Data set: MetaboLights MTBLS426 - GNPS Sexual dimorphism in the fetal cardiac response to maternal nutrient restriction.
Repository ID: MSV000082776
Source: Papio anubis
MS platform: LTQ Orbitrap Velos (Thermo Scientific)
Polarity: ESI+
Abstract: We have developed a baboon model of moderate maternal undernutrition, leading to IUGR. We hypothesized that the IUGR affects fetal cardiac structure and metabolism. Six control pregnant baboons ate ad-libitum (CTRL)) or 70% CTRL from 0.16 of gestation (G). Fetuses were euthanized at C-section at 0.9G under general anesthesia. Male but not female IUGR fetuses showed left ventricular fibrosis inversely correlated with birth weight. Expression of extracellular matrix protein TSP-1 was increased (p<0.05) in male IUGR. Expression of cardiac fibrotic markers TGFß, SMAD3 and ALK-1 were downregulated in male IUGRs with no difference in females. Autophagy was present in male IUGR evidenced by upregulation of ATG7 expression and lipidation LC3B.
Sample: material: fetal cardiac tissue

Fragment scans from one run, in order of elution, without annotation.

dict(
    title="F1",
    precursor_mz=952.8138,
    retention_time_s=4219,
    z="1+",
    mz=np.array([601.615, 602.636, 603.648, 604.707, 605.679, 606.690, 651.686, 652.716, 653.711, 654.702, 655.720, 916.945, 934.975, 935.972]),
    intensity=np.array([0.10, 0.21, 0.15, 0.12, 0.20, 0.16, 0.09, 0.21, 0.20, 0.20, 0.12, 0.06, 1.00, 0.77])
)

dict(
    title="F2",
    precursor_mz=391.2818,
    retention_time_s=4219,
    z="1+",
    mz=np.array([113.046, 148.948, 166.952, 261.057, 279.117, 294.304, 317.303, 373.365]),
    intensity=np.array([0.28, 0.99, 0.31, 0.17, 1.00, 0.02, 0.03, 0.09])
)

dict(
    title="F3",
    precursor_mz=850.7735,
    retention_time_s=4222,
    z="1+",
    mz=np.array([549.656, 550.629, 551.615, 552.639, 553.625, 575.663, 576.652, 577.647, 578.661, 579.646, 604.704, 605.671, 832.812, 833.955]),
    intensity=np.array([0.29, 0.97, 0.92, 0.05, 0.05, 0.20, 0.75, 1.00, 0.79, 0.83, 0.10, 0.13, 0.04, 0.37])
)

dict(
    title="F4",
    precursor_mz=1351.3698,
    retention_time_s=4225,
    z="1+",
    mz=np.array([281.100, 325.072, 327.062, 341.078, 355.078, 356.065, 357.114, 415.146, 429.129, 430.136, 431.113, 503.190, 504.270, 505.261]),
    intensity=np.array([0.34, 0.25, 0.15, 0.34, 1.00, 0.42, 0.18, 0.14, 0.98, 0.48, 0.44, 0.30, 0.22, 0.13])
)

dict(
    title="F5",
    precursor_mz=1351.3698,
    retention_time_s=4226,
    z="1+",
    mz=np.array([281.034, 282.103, 324.977, 326.987, 341.016, 342.021, 355.095, 356.102, 415.175, 429.154, 430.119, 503.147, 504.205, 1318.064]),
    intensity=np.array([0.26, 0.13, 0.23, 0.09, 0.45, 0.17, 0.96, 0.36, 0.12, 1.00, 0.52, 0.29, 0.22, 0.07])
)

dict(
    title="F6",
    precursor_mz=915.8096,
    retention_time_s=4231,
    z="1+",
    mz=np.array([109.861, 110.951, 170.153, 184.073, 240.089, 248.152, 251.777, 313.256, 523.087, 574.175, 587.479, 716.607, 849.201]),
    intensity=np.array([0.23, 0.26, 0.25, 1.00, 0.29, 0.27, 0.26, 0.32, 0.24, 0.27, 0.33, 0.27, 0.27])
)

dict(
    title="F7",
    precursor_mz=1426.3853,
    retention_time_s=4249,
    mz=np.array([325.026, 326.115, 341.067, 342.134, 343.069, 355.088, 356.087, 357.211, 429.140, 430.158, 431.247, 503.191, 504.249, 505.281]),
    intensity=np.array([0.28, 0.15, 0.50, 0.21, 0.17, 0.96, 0.43, 0.20, 1.00, 0.45, 0.36, 0.37, 0.32, 0.17])
)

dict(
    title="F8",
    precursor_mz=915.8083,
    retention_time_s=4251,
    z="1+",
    mz=np.array([91.054, 95.085, 109.101, 119.085, 135.117, 341.297, 590.517, 592.535, 593.546, 616.538, 618.553, 633.629, 655.499, 838.500]),
    intensity=np.array([0.60, 1.00, 0.55, 0.54, 0.45, 0.43, 0.49, 0.55, 0.84, 0.53, 0.64, 0.48, 0.43, 0.50])
)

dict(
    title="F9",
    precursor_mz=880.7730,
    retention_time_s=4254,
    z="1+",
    mz=np.array([240.199, 595.602, 596.568, 597.563, 598.556, 599.695, 600.600, 601.620, 602.634, 623.589, 624.591, 625.642, 863.887, 864.821]),
    intensity=np.array([0.07, 0.04, 0.05, 0.07, 0.08, 0.13, 0.07, 0.07, 0.06, 0.39, 1.00, 0.14, 0.05, 0.10])
)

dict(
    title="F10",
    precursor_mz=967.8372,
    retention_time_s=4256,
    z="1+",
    mz=np.array([259.267, 575.662, 579.758, 589.748, 603.847, 605.783, 606.785, 644.658, 645.670, 646.647, 648.690, 907.943, 950.034, 951.008]),
    intensity=np.array([0.13, 0.15, 0.12, 0.16, 0.11, 0.12, 0.13, 0.34, 0.76, 1.00, 0.15, 0.14, 0.75, 0.51])
)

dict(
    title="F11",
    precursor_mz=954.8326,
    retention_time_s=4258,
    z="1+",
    mz=np.array([576.676, 578.679, 603.686, 604.712, 606.716, 607.716, 608.715, 653.731, 654.705, 655.706, 656.716, 680.725, 936.978, 937.975]),
    intensity=np.array([0.07, 0.07, 0.08, 0.14, 0.08, 0.13, 0.09, 0.12, 0.25, 0.13, 0.10, 0.17, 1.00, 0.55])
)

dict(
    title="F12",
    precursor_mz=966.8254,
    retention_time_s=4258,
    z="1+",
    mz=np.array([259.228, 591.755, 592.712, 605.711, 643.614, 644.667, 645.657, 647.644, 649.692, 666.734, 667.734, 678.714, 948.986, 950.041]),
    intensity=np.array([0.10, 0.07, 0.13, 0.13, 0.29, 0.25, 1.00, 0.13, 0.12, 0.06, 0.07, 0.07, 0.43, 0.41])
)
